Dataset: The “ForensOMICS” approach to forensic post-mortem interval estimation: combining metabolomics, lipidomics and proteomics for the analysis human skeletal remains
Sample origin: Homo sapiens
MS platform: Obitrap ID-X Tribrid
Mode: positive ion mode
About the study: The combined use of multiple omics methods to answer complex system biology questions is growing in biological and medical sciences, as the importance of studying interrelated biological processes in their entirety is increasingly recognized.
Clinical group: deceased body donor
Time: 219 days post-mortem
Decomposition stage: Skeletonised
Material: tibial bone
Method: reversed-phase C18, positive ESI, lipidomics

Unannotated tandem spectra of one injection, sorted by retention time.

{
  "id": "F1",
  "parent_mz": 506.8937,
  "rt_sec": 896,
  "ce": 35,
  "ms2": [[80.948, 361], [89.060, 1000], [133.086, 590]]
}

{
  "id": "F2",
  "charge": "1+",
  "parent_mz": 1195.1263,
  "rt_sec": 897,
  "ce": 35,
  "ms2": [[121.101, 983], [123.117, 864], [133.173, 619], [139.882, 700], [163.149, 720], [194.190, 745], [217.196, 748], [242.896, 769], [290.119, 811], [291.114, 930], [331.984, 822], [511.218, 1000], [618.309, 929], [744.345, 804], [1119.900, 854]]
}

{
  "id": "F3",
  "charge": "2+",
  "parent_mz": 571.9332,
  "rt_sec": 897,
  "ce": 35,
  "ms2": [[133.086, 403], [134.089, 76], [157.373, 56], [173.460, 1000], [177.112, 159], [178.116, 79], [214.065, 55], [221.138, 57], [312.423, 59], [317.065, 53], [371.229, 129], [372.233, 120], [373.235, 67], [448.513, 59], [466.520, 59], [549.329, 57], [554.355, 70], [555.438, 191], [722.948, 59], [786.497, 67], [1027.869, 72], [1125.806, 68]]
}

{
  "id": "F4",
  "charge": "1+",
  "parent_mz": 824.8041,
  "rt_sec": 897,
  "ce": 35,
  "ms2": [[95.086, 10], [110.875, 10], [119.869, 9], [172.833, 16], [184.973, 13], [271.882, 14], [285.338, 15], [301.923, 14], [537.489, 19], [551.504, 118], [556.614, 13], [697.522, 14], [711.448, 18], [725.211, 19], [824.802, 1000]]
}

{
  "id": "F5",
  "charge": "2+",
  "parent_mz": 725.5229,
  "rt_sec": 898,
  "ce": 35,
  "ms2": [[131.071, 96], [133.086, 930], [134.089, 86], [173.459, 1000], [177.112, 526], [178.116, 92], [199.126, 99], [221.139, 249], [221.640, 117], [283.176, 117], [309.193, 103], [341.342, 154], [385.369, 116], [717.511, 147], [900.543, 72], [961.602, 84], [1037.769, 67], [1081.801, 81], [1169.853, 65], [1213.886, 92], [1257.908, 112], [1301.927, 67]]
}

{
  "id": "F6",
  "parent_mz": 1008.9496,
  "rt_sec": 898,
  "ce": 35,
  "ms2": [[102.023, 342], [109.906, 359], [111.987, 427], [121.101, 628], [130.865, 391], [133.041, 435], [133.086, 1000], [156.174, 479], [177.112, 866], [189.164, 509], [198.104, 575], [277.696, 657], [285.695, 508], [310.022, 600], [352.056, 563], [991.707, 685]]
}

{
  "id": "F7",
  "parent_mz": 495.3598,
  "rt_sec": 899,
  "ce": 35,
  "ms2": [[73.028, 411], [82.071, 416], [89.060, 1000], [119.040, 390], [133.086, 455], [153.077, 372], [158.807, 423], [177.113, 462], [297.735, 394]]
}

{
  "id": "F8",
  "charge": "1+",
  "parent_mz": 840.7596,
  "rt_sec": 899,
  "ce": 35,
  "ms2": [[121.076, 24], [142.081, 27], [142.187, 25], [189.094, 31], [216.884, 37], [218.190, 44], [227.200, 51], [241.936, 30], [246.278, 34], [557.436, 91], [564.434, 43], [577.704, 38], [675.054, 41], [742.343, 40], [791.882, 38], [823.735, 444], [840.760, 1000]]
}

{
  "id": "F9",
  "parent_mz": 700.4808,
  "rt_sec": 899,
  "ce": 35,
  "ms2": [[89.006, 303], [89.060, 1000], [105.001, 510], [111.972, 149], [133.087, 561], [143.018, 624], [177.114, 176], [199.153, 154], [223.790, 142], [254.257, 150], [313.313, 170], [355.878, 163], [395.406, 142], [397.691, 141], [413.311, 266]]
}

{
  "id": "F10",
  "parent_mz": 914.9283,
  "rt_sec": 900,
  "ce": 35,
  "ms2": [[97.102, 433], [130.909, 572], [196.080, 650], [223.829, 673], [276.186, 650], [416.448, 952], [470.324, 850], [495.451, 797], [503.065, 832], [522.702, 825], [549.257, 777], [577.106, 1000], [904.764, 833], [912.393, 789]]
}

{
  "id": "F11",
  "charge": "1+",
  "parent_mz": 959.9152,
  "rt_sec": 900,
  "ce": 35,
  "ms2": [[100.006, 32], [105.072, 31], [116.145, 33], [118.925, 34], [148.171, 39], [327.378, 46], [339.080, 49], [353.680, 48], [377.410, 52], [415.324, 52], [475.787, 55], [503.771, 51], [640.760, 52], [661.720, 56], [959.914, 1000]]
}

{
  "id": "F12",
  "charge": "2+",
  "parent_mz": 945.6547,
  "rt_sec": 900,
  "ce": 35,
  "ms2": [[173.458, 1000], [173.467, 126], [177.113, 55], [179.975, 66], [200.564, 58], [203.187, 64], [247.241, 68], [297.408, 68], [398.684, 64], [451.574, 59], [455.030, 59], [538.416, 69], [613.742, 81], [912.346, 75], [1736.725, 84]]
}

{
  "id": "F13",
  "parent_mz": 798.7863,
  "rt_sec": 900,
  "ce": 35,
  "ms2": [[109.043, 17], [118.921, 16], [177.113, 33], [187.978, 28], [244.229, 20], [263.953, 23], [305.960, 27], [460.065, 28], [497.912, 29], [559.660, 26], [599.118, 28], [798.787, 1000]]
}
